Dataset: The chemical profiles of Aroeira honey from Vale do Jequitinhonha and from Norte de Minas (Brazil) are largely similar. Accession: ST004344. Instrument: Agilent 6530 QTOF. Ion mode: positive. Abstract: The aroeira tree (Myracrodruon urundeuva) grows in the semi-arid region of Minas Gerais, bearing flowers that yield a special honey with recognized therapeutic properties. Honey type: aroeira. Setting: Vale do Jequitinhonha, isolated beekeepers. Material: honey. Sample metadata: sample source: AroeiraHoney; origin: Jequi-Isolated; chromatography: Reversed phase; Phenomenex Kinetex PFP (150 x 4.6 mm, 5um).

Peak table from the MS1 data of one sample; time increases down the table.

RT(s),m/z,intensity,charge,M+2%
110,250.085,1.1e3,-,-
111,110.009,1.5e3,-,-
111,175.919,1.4e3,-,-
111,114.066,1.2e3,-,-
111,279.162,1.7e3,-,-
112,134.893,2.0e3,-,-
113,129.056,1.2e3,-,-
114,198.931,1.4e3,-,-
114,154.978,1.1e3,-,-
114,134.942,1.5e3,-,-
116,122.096,4.3e3,-,-
116,109.943,1.9e3,-,-
116,125.928,1.4e3,-,-
117,135.080,1.4e3,-,-
117,234.909,1.3e3,-,-
118,213.183,1.2e3,-,-
119,232.134,3.5e3,-,-
119,141.003,1.5e3,-,-
119,353.299,1.1e3,-,-
119,255.272,1.1e3,-,-
120,203.053,2.5e3,-,-
120,127.039,1.6e3,-,-
120,243.941,1.1e3,-,-
121,167.034,2.1e3,-,-
122,113.964,2.1e3,-,-
122,152.980,1.8e3,-,-
122,111.044,1.3e3,-,-
123,371.316,1.5e3,-,-
123,141.003,1.4e3,-,-
123,445.795,1.1e3,-,-
124,146.960,2.4e3,-,-
124,121.955,1.7e3,-,-
124,192.934,1.4e3,-,-
125,101.978,4.9e3,-,-
125,127.025,4.6e3,-,-
125,112.972,3.7e3,-,-
125,161.980,3.5e3,-,-
125,143.055,3.1e3,-,-
125,204.894,1.7e3,-,-
125,249.045,1.1e3,-,-
125,124.937,1.1e3,-,-
125,143.002,1.1e3,-,-
125,140.914,1.1e3,-,-
125,173.936,3.1e3,-,-
125,234.935,3.1e3,-,-
125,143.970,2.8e3,-,-
125,363.112,1.6e3,-,-
125,213.961,1.5e3,-,-
125,156.959,1.4e3,-,-
125,186.956,1.4e3,-,-
125,102.974,1.3e3,-,-
125,205.929,1.3e3,-,-
125,162.907,1.2e3,-,-
125,129.021,1.2e3,-,-
126,108.962,4.1e3,-,-
126,214.917,3.9e3,-,-
126,347.135,3.8e3,1,-
126,138.970,3.3e3,-,-
126,122.097,3.0e3,-,-
126,393.298,3.0e3,1,-
126,329.174,2.7e3,-,-
126,116.996,2.1e3,-,-
126,315.159,2.0e3,-,-
126,242.102,1.9e3,-,-
126,154.906,1.9e3,-,-
126,174.966,1.8e3,-,-
126,166.896,1.6e3,-,-
126,176.927,1.5e3,-,-
126,317.115,1.4e3,-,-
126,261.044,1.4e3,-,-
126,201.077,1.4e3,-,-
126,186.039,1.4e3,-,-
126,204.979,1.3e3,-,-
126,176.963,1.3e3,-,-
126,109.102,1.1e3,-,-
126,170.997,1.1e3,-,-
126,245.078,1.1e3,-,-
126,181.903,3.8e3,-,-
126,172.873,3.5e3,-,-
126,180.902,2.8e3,-,-
126,297.241,2.7e3,-,-
126,168.895,2.2e3,-,-
126,179.902,2.2e3,-,-
126,190.909,1.9e3,-,-
126,174.871,1.7e3,-,-
126,145.012,1.6e3,-,-
126,112.956,1.5e3,-,-
126,441.296,1.4e3,-,-
126,234.874,1.3e3,-,-
126,137.905,1.2e3,-,-
126,129.004,1.2e3,-,-
126,133.065,1.2e3,-,-
127,116.932,1.6e3,-,-
127,110.975,1.3e3,-,-
127,371.238,1.1e3,-,-
127,216.862,1.1e3,-,-
127,113.008,1.1e3,-,-
128,151.030,1.2e3,-,-
128,943.993,1.2e3,-,-
128,161.060,3.4e3,-,-
